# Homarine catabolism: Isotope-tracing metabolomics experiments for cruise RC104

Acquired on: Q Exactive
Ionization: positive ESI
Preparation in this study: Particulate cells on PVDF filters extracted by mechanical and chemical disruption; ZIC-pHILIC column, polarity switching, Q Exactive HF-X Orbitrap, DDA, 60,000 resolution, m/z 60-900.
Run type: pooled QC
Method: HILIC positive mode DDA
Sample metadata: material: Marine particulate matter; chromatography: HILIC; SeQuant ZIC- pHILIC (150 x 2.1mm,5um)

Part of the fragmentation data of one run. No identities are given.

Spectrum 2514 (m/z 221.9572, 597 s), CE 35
57.0707/32
58.0658/40
86.8771/30
91.0546/48
107.0496/100
119.0494/79
135.0438/33
166.0865/84
169.9831/29
176.0254/69
178.1224/33
193.9372/63
198.9929/49
205.9655/33
216.9529/56
217.0042/41

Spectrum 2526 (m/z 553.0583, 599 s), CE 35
67.0966/82
68.0323/100
75.1086/94
77.9254/84
93.9622/85
97.9436/76
108.9102/86
161.9761/83
460.4146/87
512.9620/82

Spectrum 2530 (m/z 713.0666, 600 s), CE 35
71.0377/25
73.0348/6
88.0641/56
90.0611/17
101.0675/3
107.0876/3
124.0407/4
177.0435/99
179.0405/100
181.0378/20
207.8540/3
208.2071/3
230.0475/5
232.0436/8
271.3092/3
283.0499/37
285.0469/84
287.0437/56
289.0427/4
334.0880/3
336.0527/34
338.0499/95
340.0472/82
342.0431/16
401.1064/4
464.3010/4
566.7637/5
662.5224/4

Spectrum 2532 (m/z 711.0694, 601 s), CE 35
57.8986/3
71.0377/19
73.9229/3
73.9658/3
83.9283/3
88.0642/49
90.0611/9
105.0904/5
124.0407/4
169.1525/3
177.0435/100
179.0406/67
181.0375/11
227.9910/3
230.0466/6
232.0439/8
246.0563/3
268.2356/4
283.0498/63
285.0467/82
287.0435/21
336.0529/46
337.8368/3
338.0500/99
340.0472/31
431.7043/3
483.2145/3
664.9982/3

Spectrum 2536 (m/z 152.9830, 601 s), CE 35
50.9489/55
60.0771/82
72.9926/64
73.0260/60
123.0154/67
130.0173/100
136.0010/68

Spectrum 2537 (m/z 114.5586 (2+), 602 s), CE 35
50.4988/5
53.3530/5
55.0550/13
63.7672/5
64.5189/5
64.5991/5
69.0706/16
70.0659/16
70.0944/5
71.0861/5
72.0815/100
72.9877/8
72.9915/5
76.1952/6
76.5246/5
79.0548/16
79.6922/5
85.0770/6
86.0607/5
96.0813/17
97.0655/6
98.0969/18
125.5463/6
220.5126/15

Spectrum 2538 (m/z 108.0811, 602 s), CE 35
60.0476/1
65.9056/1
108.0811/100

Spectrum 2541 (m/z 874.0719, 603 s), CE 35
246.9891/43
260.9186/49
331.9568/52
338.0493/100
391.0539/47
830.1550/47

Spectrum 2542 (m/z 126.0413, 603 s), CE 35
71.0536/22
85.0516/33
101.0255/97
102.0224/92
103.0257/53
119.0361/67
120.0328/51
121.0154/100
121.0360/34
122.1141/25

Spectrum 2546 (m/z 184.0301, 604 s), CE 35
60.9513/5
101.9776/5
119.9879/54
137.9983/100
143.0037/10
161.0142/20
184.0307/2

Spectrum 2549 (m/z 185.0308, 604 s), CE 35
60.9513/3
61.9520/6
75.0998/3
102.9034/10
102.9781/3
119.9878/33
120.9881/45
122.9918/3
126.0669/4
137.9982/56
138.9988/100
143.0036/8
144.0049/10
157.0043/7
158.9661/4
161.0144/12
161.9401/10
162.0153/19
179.9506/27

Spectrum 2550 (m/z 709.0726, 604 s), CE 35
67.9140/3
71.0377/14
84.1021/3
86.0199/3
88.0642/43
90.0611/5
105.0905/3
166.9161/3
176.0573/3
177.0435/100
179.0405/32
201.0681/3
204.1998/3
222.1698/3
226.8244/5
230.0471/8
283.0497/79
285.0469/44
336.0531/61
338.0500/63
427.4321/3
455.4238/3
478.0987/3
551.8853/3
565.7858/3
586.2316/4
